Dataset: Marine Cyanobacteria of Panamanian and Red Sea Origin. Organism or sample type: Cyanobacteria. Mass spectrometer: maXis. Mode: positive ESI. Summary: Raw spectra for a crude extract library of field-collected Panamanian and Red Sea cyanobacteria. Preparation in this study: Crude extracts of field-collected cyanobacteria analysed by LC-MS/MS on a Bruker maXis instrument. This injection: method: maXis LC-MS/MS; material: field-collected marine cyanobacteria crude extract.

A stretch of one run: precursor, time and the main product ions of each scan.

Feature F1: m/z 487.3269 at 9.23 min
{"mz_values": [487.323,485.329,485.269,383.683,363.277,360.236,301.168,269.198,229.167,215.156,205.162,204.158,203.155,187.124,186.127,171.116,144.080,119.083,111.087,105.069,97.081,91.054],
 "intensity_values": [999,55,37,43,71,38,54,114,65,45,40,105,473,67,84,36,49,64,50,105,40,58]}

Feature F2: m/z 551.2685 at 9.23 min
{"mz_values": [551.264,549.248,533.257,523.263,522.255,521.263,506.226,493.244,477.227,476.220,475.247,461.241,450.242,449.235,421.229,329.200,312.192,311.190,300.202,299.198,294.177,105.069],
 "intensity_values": [999,613,114,102,132,103,71,70,112,116,90,124,71,88,84,92,134,91,87,121,90,71]}

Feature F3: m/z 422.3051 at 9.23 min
{"mz_values": [422.302,420.780,420.291,337.248,330.203,329.199,315.199,313.190,312.193,311.192,297.295,293.176,284.125,277.217,224.108,203.152,171.095,122.055,107.091,105.066,103.058],
 "intensity_values": [999,34,30,33,24,58,32,22,33,141,30,23,33,21,48,27,28,31,32,55,23]}

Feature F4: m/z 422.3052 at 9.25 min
{"mz_values": [422.303,420.281,332.216,329.196,312.203,311.189,293.177,255.117,251.167,220.068,219.211,213.059,209.074,163.148,135.115,105.069],
 "intensity_values": [999,41,35,92,23,47,106,37,24,23,21,30,24,42,46,73]}

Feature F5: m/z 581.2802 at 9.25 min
{"mz_values": [581.276,578.923,578.182,570.299,554.263,553.277,550.243,549.249,509.251,507.251,496.243,494.231,491.243,476.215,468.247,465.233,454.261,423.219,407.213,291.708,137.132,115.963],
 "intensity_values": [999,79,176,72,156,198,202,346,140,101,74,292,77,190,70,71,75,99,76,72,68,74]}

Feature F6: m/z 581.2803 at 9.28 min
{"mz_values": [581.276,579.313,579.192,578.335,554.280,554.239,553.275,553.240,549.251,507.254,495.236,494.231,493.221,481.268,477.257,476.220,466.239,463.244,435.213,434.213,422.246,133.097],
 "intensity_values": [999,43,45,54,61,45,64,115,97,50,65,166,66,41,42,52,46,54,72,40,52,58]}

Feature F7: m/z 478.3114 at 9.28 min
{"mz_values": [476.398,462.288,461.306,460.297,458.371,417.319,412.275,321.245,215.152,203.155,195.159,195.138,194.153,186.129,177.128,159.117,133.102,119.086,114.109,106.074,105.070,93.074],
 "intensity_values": [360,743,360,977,249,234,310,227,274,642,292,281,999,382,281,296,321,339,227,321,880,220]}

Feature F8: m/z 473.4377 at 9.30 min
{"mz_values": [473.442,471.831,471.741,471.334,471.283,471.219,470.833,470.328,458.373,435.270,283.221,269.200,251.112,235.219,216.153,203.159,186.128,169.171,162.901,161.076,107.083,45.016],
 "intensity_values": [145,304,105,500,132,110,702,999,86,75,70,112,70,95,80,104,70,251,74,74,70,70]}

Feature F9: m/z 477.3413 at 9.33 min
{"mz_values": [477.339,462.292,461.316,459.361,458.356,412.321,380.181,364.282,301.169,269.198,235.221,203.153,194.151,177.125,176.105,169.170,152.145,133.101,119.087,109.073,107.084,105.072],
 "intensity_values": [999,53,52,65,92,73,50,63,88,86,73,239,68,81,72,222,106,66,72,53,64,93]}

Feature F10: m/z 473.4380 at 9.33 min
{"mz_values": [471.835,471.333,470.833,470.333,447.340,433.320,430.352,415.268,291.273,269.201,235.216,204.159,203.153,169.170,163.084,159.118,153.053,145.101,139.122,129.069,105.070,93.067],
 "intensity_values": [189,359,999,544,74,104,57,57,60,159,184,86,226,125,62,66,59,71,51,84,109,58]}

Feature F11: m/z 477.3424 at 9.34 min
{"mz_values": [477.339,475.322,460.302,458.355,413.334,412.320,383.823,365.273,363.281,270.202,269.200,235.219,229.168,203.155,186.126,176.109,169.168,165.136,133.100,107.082,105.069,80.956],
 "intensity_values": [999,71,54,56,55,55,49,55,51,49,72,117,50,246,60,93,124,69,62,102,110,49]}

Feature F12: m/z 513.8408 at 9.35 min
{"mz_values": [513.836,511.326,511.270,510.827,493.332,486.345,431.345,419.269,413.747,389.236,271.113,270.200,269.196,255.228,242.165,237.221,203.152,191.012,145.081,144.081,115.024,105.069],
 "intensity_values": [999,84,83,98,131,82,78,92,63,96,61,83,87,116,72,114,186,71,77,319,70,146]}

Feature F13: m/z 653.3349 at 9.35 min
{"mz_values": [653.332,651.285,621.145,611.352,610.345,609.338,607.326,581.308,580.307,579.275,567.291,566.287,565.279,563.302,503.199,465.224,422.282,422.114,311.188,293.178,212.072,166.033],
 "intensity_values": [999,66,80,71,97,269,135,129,91,79,72,245,73,83,64,113,85,315,74,79,72,94]}

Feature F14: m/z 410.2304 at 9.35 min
{"mz_values": [410.229,408.362,407.239,395.736,380.190,379.200,378.198,373.336,368.164,324.157,313.182,311.184,258.157,189.134,185.131,169.099,159.088,143.087,135.136,129.073,128.073,115.052],
 "intensity_values": [999,169,174,88,101,98,180,84,74,77,105,79,88,85,74,88,129,108,91,108,81,71]}

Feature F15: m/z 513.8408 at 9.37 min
{"mz_values": [513.839,512.303,497.807,493.321,463.258,415.234,400.257,389.258,383.253,341.664,301.179,269.200,242.167,203.158,186.148,183.116,159.089,145.081,144.080,123.116,119.084,105.068],
 "intensity_values": [999,79,82,78,78,79,78,93,88,82,114,192,217,443,79,93,97,223,395,81,132,89]}

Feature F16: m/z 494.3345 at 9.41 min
{"mz_values": [494.330,447.338,431.343,364.283,363.280,333.146,301.171,270.204,269.201,255.184,229.169,204.156,203.154,186.127,183.115,144.080,133.103,122.095,119.084,107.085,106.072,105.070],
 "intensity_values": [999,41,60,37,35,44,44,53,117,32,51,104,572,101,27,24,37,27,80,23,26,198]}

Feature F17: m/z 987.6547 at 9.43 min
{"mz_values": [954.687,953.665,687.478,682.407,609.267,500.268,496.336,495.338,494.325,493.325,461.358,460.341,459.338,430.289,429.290,389.264,381.089,333.148,249.155,203.156],
 "intensity_values": [109,88,52,45,92,69,101,194,511,999,77,146,168,48,49,52,68,67,68,53]}

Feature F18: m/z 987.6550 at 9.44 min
{"mz_values": [953.670,610.270,602.214,579.124,495.336,494.327,493.323,461.344,459.341,431.288,242.168,227.161,220.130,203.154],
 "intensity_values": [43,40,41,78,187,274,999,41,146,45,42,59,55,75]}

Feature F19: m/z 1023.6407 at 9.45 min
{"mz_values": [989.649,988.643,987.656,532.335,496.340,495.334,494.329,493.324,461.346,389.256,384.209],
 "intensity_values": [50,123,162,76,49,198,295,999,47,50,41]}

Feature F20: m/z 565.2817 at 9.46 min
{"mz_values": [565.276,562.808,562.310,522.249,521.255,493.335,493.255,492.250,477.245,474.237,463.255,459.220,448.220,447.256,434.247,433.237,349.133,282.140,263.101,203.156,180.091,105.069],
 "intensity_values": [999,99,124,98,217,63,167,162,68,93,65,95,106,68,67,131,146,77,77,123,65,68]}

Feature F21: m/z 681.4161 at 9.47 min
{"mz_values": [681.414,679.493,679.417,679.349,678.645,664.415,663.424,624.261,621.371,590.262,567.216,532.799,531.243,485.236,357.172,343.193,219.110,216.124,194.225,144.077,109.104,107.085],
 "intensity_values": [999,84,282,96,82,55,54,98,95,81,98,68,62,115,89,81,65,81,85,58,62,79]}

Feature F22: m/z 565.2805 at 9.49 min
{"mz_values": [565.278,562.816,562.313,549.309,548.239,538.262,537.251,522.248,521.253,505.252,494.264,493.253,492.248,491.243,478.240,477.225,461.251,447.260,434.236,433.242,276.090,203.159],
 "intensity_values": [999,77,70,62,72,106,183,86,96,72,84,240,281,92,62,68,84,80,58,151,56,69]}

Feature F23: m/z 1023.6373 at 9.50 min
{"mz_values": [989.648,988.666,987.635,683.415,534.345,532.336,497.340,495.328,494.330,493.324],
 "intensity_values": [87,126,151,48,51,83,42,217,426,999]}

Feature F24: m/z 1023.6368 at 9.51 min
{"mz_values": [988.662,987.657,681.414,532.339,496.340,495.338,494.327,493.324,203.156],
 "intensity_values": [130,171,60,63,42,115,425,999,67]}

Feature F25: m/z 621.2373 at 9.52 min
{"mz_values": [621.235,566.249,565.244,548.237,547.231,539.261,538.255,537.249,534.225,523.232,521.251,509.212,503.244,494.265,493.258,492.214,491.206,466.234,465.227,451.212,421.239,420.231],
 "intensity_values": [193,194,665,120,169,107,999,353,158,210,475,142,429,367,443,314,172,379,443,399,173,257]}

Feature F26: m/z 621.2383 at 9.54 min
{"mz_values": [621.232,566.248,565.245,547.231,539.258,538.257,537.249,523.230,521.252,509.220,504.247,503.247,494.266,493.259,492.216,477.267,466.233,465.227,451.213,449.267,421.239,420.228],
 "intensity_values": [348,165,708,222,143,999,453,247,493,218,185,244,177,325,242,167,489,341,743,154,151,204]}

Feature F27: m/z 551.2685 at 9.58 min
{"mz_values": [551.263,549.247,548.423,535.253,534.257,533.256,523.277,496.275,495.274,493.286,479.251,477.225,476.223,461.226,460.226,448.244,435.210,421.245,419.239,337.168,253.135,251.159],
 "intensity_values": [999,210,72,137,169,310,99,69,85,74,72,201,111,241,85,70,117,103,71,69,83,103]}

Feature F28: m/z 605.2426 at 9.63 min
{"mz_values": [605.238,603.407,603.220,591.261,577.236,559.232,550.254,549.245,545.219,531.237,530.227,529.220,527.203,521.250,515.246,513.222,503.240,501.222,500.218,499.210,498.204,463.206],
 "intensity_values": [999,107,365,320,146,248,327,112,107,417,101,170,187,182,235,99,159,270,354,225,239,103]}

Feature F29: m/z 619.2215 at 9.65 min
{"mz_values": [619.216,605.268,561.204,551.263,550.255,549.247,541.220,535.235,534.225,531.235,521.251,517.214,515.249,499.210,490.238,489.222,488.219,484.181,475.242,474.237,473.231,472.225],
 "intensity_values": [999,221,206,346,369,425,183,260,376,745,223,204,394,379,404,331,282,198,275,761,264,409]}

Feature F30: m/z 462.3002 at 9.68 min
{"mz_values": [462.296,460.777,460.346,460.294,459.290,402.278,383.289,381.291,380.294,329.293,284.235,253.167,235.217,175.050,169.174],
 "intensity_values": [999,37,189,57,45,34,34,71,34,50,58,41,97,50,36]}

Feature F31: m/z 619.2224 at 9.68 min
{"mz_values": [619.213,606.267,605.275,559.232,552.270,551.266,550.258,549.247,533.253,531.237,522.217,521.258,515.242,507.233,503.242,490.234,489.217,485.236,476.220,474.246,472.223,459.234],
 "intensity_values": [610,268,590,798,229,682,999,474,286,811,234,293,598,335,363,227,296,278,376,407,309,229]}

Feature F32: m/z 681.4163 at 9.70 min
{"mz_values": [681.413,679.418,677.404,671.385,630.243,603.386,582.421,549.294,509.305,477.846,475.650,468.297,444.275,358.233,352.196,336.267,263.182,197.130,178.094,169.170,143.094,105.038],
 "intensity_values": [743,999,59,67,68,138,62,59,66,62,68,96,79,65,56,65,66,88,102,55,80,68]}

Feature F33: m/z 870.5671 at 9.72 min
{"mz_values": [870.564,868.546,518.285,493.325,479.310,433.306,419.304,376.286,376.224,358.263,344.205,280.177,279.174,269.203,237.130,203.155,187.126,173.121,151.060,137.042,131.085,107.086],
 "intensity_values": [999,94,59,55,91,52,53,71,54,56,52,54,53,57,71,369,74,56,64,63,55,62]}

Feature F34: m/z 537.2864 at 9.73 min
{"mz_values": [537.284,535.323,511.779,505.252,493.262,492.243,491.243,490.236,478.231,477.210,464.256,463.255,462.276,461.752,461.268,434.242,433.248,431.224,393.665,383.251,263.114,209.003],
 "intensity_values": [999,247,63,95,86,156,193,70,78,74,75,107,71,68,120,77,71,65,58,91,61,60]}

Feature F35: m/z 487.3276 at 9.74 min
{"mz_values": [487.325,479.309,448.335,447.336,431.340,417.328,333.133,301.175,270.207,269.202,266.094,230.172,204.156,203.154,187.135,186.129,139.053,134.104,133.103,119.084,105.070,91.055],
 "intensity_values": [999,55,42,51,78,56,45,64,57,191,59,36,125,642,45,113,42,42,45,76,207,41]}

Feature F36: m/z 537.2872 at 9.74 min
{"mz_values": [537.282,535.323,534.335,513.344,512.816,506.262,505.257,494.259,493.262,492.252,491.244,490.232,463.239,461.265,449.226,447.239,433.244,403.093,383.248,264.264,203.149,107.082],
 "intensity_values": [999,288,85,56,71,91,103,75,58,120,263,54,75,210,81,71,52,62,61,79,70,54]}

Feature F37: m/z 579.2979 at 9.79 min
{"mz_values": [579.298,577.510,577.367,577.274,575.789,553.274,551.264,507.279,506.268,493.248,492.245,491.242,478.235,464.212,461.273,456.787,449.254,447.250,433.241,420.242,269.151,166.072],
 "intensity_values": [999,50,47,96,60,51,114,141,65,138,328,133,68,48,66,61,77,71,80,63,47,53]}

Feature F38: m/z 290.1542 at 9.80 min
{"mz_values": [290.151,267.148,260.141,255.129,253.134,246.127,244.131,238.128,237.118,232.128,230.130,224.132,223.122,218.130,217.122,216.111,215.110,211.120,209.104,208.102,204.117,203.107],
 "intensity_values": [211,506,590,322,978,663,123,373,109,999,433,289,660,563,186,180,115,109,97,121,134,118]}

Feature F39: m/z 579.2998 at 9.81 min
{"mz_values": [579.295,577.275,552.276,551.263,507.275,506.264,495.259,493.253,492.252,491.246,479.240,462.235,461.268,459.213,448.258,435.253,434.245,433.238,333.737,227.086,109.103,105.065],
 "intensity_values": [999,19,31,99,65,38,26,137,240,78,20,22,27,19,28,31,48,70,19,18,25,20]}

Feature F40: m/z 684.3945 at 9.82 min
{"mz_values": [684.387,682.327,681.405,681.340,667.197,657.424,656.364,638.356,607.250,599.171,598.346,597.347,596.472,596.337,509.283,494.826,487.306,428.226,421.237,372.177,335.213,112.098],
 "intensity_values": [999,61,67,56,56,45,65,55,43,50,46,49,47,86,50,70,43,86,136,45,54,44]}

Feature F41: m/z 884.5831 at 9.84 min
{"mz_values": [884.577,882.552,609.268,549.808,494.335,493.325,459.337,391.248,390.251,372.232,358.275,276.177,269.203,225.165,207.121,204.153,203.155,145.100,133.103,119.088,105.069,102.017],
 "intensity_values": [999,101,62,53,63,113,72,75,69,56,57,54,78,64,69,65,364,80,125,63,189,55]}

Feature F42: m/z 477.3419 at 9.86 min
{"mz_values": [477.340,475.359,468.727,448.338,431.346,397.360,385.331,334.147,301.173,287.134,269.206,229.167,204.155,203.153,193.165,186.126,170.172,169.169,153.147,144.089,119.086,105.068],
 "intensity_values": [999,60,50,50,47,60,57,55,55,46,102,69,68,216,50,86,80,404,46,53,129,168]}

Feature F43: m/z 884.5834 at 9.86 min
{"mz_values": [884.576,882.570,493.321,459.332,431.338,390.241,363.281,291.179,269.201,259.152,225.164,217.103,204.158,203.154,191.085,186.128,183.112,172.120,159.113,145.101,135.115,131.083],
 "intensity_values": [999,60,55,51,48,55,54,68,56,96,44,51,77,591,70,77,45,45,52,46,43,44]}

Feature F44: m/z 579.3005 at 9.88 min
{"mz_values": [579.297,577.281,553.272,552.266,551.263,520.281,509.282,508.273,507.274,506.264,505.259,494.255,493.255,492.252,491.242,477.231,462.271,461.268,448.261,447.257,434.245,433.238],
 "intensity_values": [999,13,19,40,116,23,13,33,84,34,28,27,89,314,79,24,16,53,31,17,63,81]}

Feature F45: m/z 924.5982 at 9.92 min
{"mz_values": [924.592,923.020,922.623,922.009,789.986,242.164,144.080],
 "intensity_values": [117,270,48,999,135,91,51]}

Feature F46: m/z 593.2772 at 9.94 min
{"mz_values": [593.274,591.467,591.371,591.257,590.368,590.245,564.237,534.256,533.255,532.247,505.223,504.229,492.247,489.249,488.250,487.243,474.253,473.236,460.222,459.221,447.236,431.193],
 "intensity_values": [999,56,75,350,111,180,79,104,256,82,116,70,56,49,70,100,47,50,84,64,50,47]}

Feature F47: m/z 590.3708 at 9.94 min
{"mz_values": [590.370,565.289,557.215,534.259,533.252,532.241,531.237,530.227,529.217,505.221,501.256,487.259,486.233,485.233,477.253,476.250,461.231,460.222,447.217,433.251,351.126,165.087],
 "intensity_values": [343,243,191,358,999,599,441,715,674,248,182,245,256,904,172,189,302,335,222,182,215,176]}

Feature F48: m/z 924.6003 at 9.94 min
{"mz_values": [924.588,923.015,922.010,789.987,243.165],
 "intensity_values": [89,365,999,80,44]}

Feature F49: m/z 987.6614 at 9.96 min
{"mz_values": [985.628,953.688,677.842,634.346,497.323,496.336,495.336,494.327,493.325,493.271,462.341,461.340,459.334,227.101,171.082,156.105],
 "intensity_values": [62,46,63,105,78,104,155,267,999,47,43,77,109,63,50,66]}

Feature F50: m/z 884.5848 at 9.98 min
{"mz_values": [884.577,527.312,493.326,431.343,390.247,358.276,291.175,276.179,269.200,259.151,225.163,204.158,203.154,191.087,186.127,159.117,145.102,137.041,133.100,119.084,105.070,100.076],
 "intensity_values": [999,56,57,34,77,43,32,43,55,43,34,59,537,32,36,31,40,35,39,40,86,34]}

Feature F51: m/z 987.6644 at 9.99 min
{"mz_values": [987.660,985.599,984.520,953.696,526.310,496.330,495.329,494.327,493.322,461.341,459.337,429.286,203.154,170.174],
 "intensity_values": [135,52,62,59,46,64,202,490,999,70,105,46,46,60]}

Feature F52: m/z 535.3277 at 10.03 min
{"mz_values": [535.323,533.363,532.425,518.317,517.315,516.247,512.827,505.276,487.261,384.264,383.256,379.171,375.286,375.229,341.122,322.158,263.251,255.226,254.073,245.112,218.155,145.086],
 "intensity_values": [999,39,42,80,147,142,69,40,70,57,108,164,45,58,70,64,59,59,88,52,64,70]}

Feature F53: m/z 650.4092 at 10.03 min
{"mz_values": [650.406,648.431,647.265,605.367,604.363,563.358,550.500,548.340,545.220,544.272,508.278,507.273,493.272,447.223,421.236,254.140,137.044],
 "intensity_values": [999,87,89,190,54,154,56,93,54,92,55,61,59,56,108,54,75]}

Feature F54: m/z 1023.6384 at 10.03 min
{"mz_values": [990.657,989.658,988.659,987.657,568.804,540.234,535.328,532.333,504.329,497.345,496.334,495.332,494.329,493.324,406.105,390.267,184.032,182.100],
 "intensity_values": [54,73,91,152,43,44,58,51,44,55,49,132,330,999,42,50,44,41]}

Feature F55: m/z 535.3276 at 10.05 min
{"mz_values": [535.323,533.250,519.320,518.315,518.226,517.308,516.253,515.242,512.829,500.220,384.249,383.256,379.176,371.245,341.125,299.094,268.106,254.073,159.096,157.048,143.075,105.070],
 "intensity_values": [999,144,62,179,70,160,84,110,99,58,79,291,80,48,95,52,51,76,58,95,52,69]}

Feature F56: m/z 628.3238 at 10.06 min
{"mz_values": [628.322,626.293,625.292,624.288,607.287,600.288,599.290,562.241,561.241,560.234,554.274,553.278,552.263,533.242,532.238,517.243,505.252,489.252,487.240,477.230,468.269,467.241],
 "intensity_values": [310,401,999,326,86,55,118,54,102,69,65,131,120,143,124,61,71,66,92,60,57,67]}

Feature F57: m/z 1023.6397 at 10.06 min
{"mz_values": [990.667,988.653,987.656,623.273,499.814,496.322,495.331,494.327,493.324,203.154],
 "intensity_values": [64,91,170,42,52,64,217,341,999,74]}

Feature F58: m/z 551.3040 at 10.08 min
{"mz_values": [551.300,549.337,549.247,506.258,505.259,493.252,492.250,491.245,490.236,463.256,462.272,461.268,449.235,448.256,445.233,432.222,313.203,303.240,295.199,235.134,223.064,143.065],
 "intensity_values": [999,322,49,113,194,46,155,211,50,50,97,221,73,48,82,49,43,55,62,58,46,44]}

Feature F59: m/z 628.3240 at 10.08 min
{"mz_values": [628.319,626.298,625.390,625.291,624.284,607.285,600.290,599.284,561.237,553.271,552.267,551.253,535.263,533.241,532.236,505.249,488.214,487.229,478.226,468.239,467.248,462.230],
 "intensity_values": [276,362,61,999,167,58,49,161,128,121,93,89,48,105,61,49,53,49,89,52,72,50]}

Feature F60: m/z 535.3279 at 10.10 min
{"mz_values": [535.324,533.254,519.319,518.316,517.313,516.246,515.240,500.230,471.179,441.203,401.261,384.257,383.256,379.170,375.283,357.279,341.122,255.079,254.075,181.082,161.130,157.046],
 "intensity_values": [999,191,21,60,204,38,67,22,25,19,29,71,267,58,38,25,39,26,58,18,22,90]}
